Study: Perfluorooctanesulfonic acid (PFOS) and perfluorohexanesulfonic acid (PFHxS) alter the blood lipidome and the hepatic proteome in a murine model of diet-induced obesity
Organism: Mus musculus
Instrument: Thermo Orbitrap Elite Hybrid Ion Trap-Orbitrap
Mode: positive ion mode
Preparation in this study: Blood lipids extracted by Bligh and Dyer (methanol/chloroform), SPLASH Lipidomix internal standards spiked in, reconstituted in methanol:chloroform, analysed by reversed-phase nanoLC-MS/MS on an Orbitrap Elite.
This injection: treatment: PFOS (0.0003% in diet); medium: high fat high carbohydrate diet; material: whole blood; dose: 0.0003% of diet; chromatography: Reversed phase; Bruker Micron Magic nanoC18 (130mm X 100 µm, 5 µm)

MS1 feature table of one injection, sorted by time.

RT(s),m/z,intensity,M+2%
9,679.830,1.5e3,-
12,696.846,5.8e3,-
12,537.858,5.1e3,-
12,376.899,3.0e3,-
12,481.834,2.7e3,-
12,623.762,2.3e3,-
12,622.836,1.8e3,-
12,512.874,1.3e3,-
13,560.871,5.6e3,-
13,566.812,3.5e3,-
13,509.874,3.1e3,-
13,567.833,1.6e3,-
15,594.852,2.4e3,-
15,617.809,1.5e3,-
15,860.785,6.5e2,-
16,645.849,6.2e3,-
16,674.834,6.7e2,-
19,607.830,6.5e2,-
19,918.802,6.4e2,-
20,920.798,8.5e2,-
20,1025.734,6.1e2,-
23,845.799,1.5e3,-
23,906.798,6.7e2,-
25,1111.733,8.8e2,-
25,770.823,6.6e2,-
26,1117.750,1.0e3,-
26,1026.755,9.8e2,-
26,708.819,7.6e2,-
26,469.328,7.5e2,-
26,1111.790,7.1e2,-
26,847.797,6.6e2,-
29,1162.730,6.6e2,-
30,431.892,6.3e2,-
33,1005.776,6.7e2,-
35,1319.707,7.5e2,-
35,929.773,6.5e2,-
36,850.251,2.1e3,-
36,816.215,1.9e3,-
36,1039.269,6.7e2,-
38,1137.757,6.8e2,-
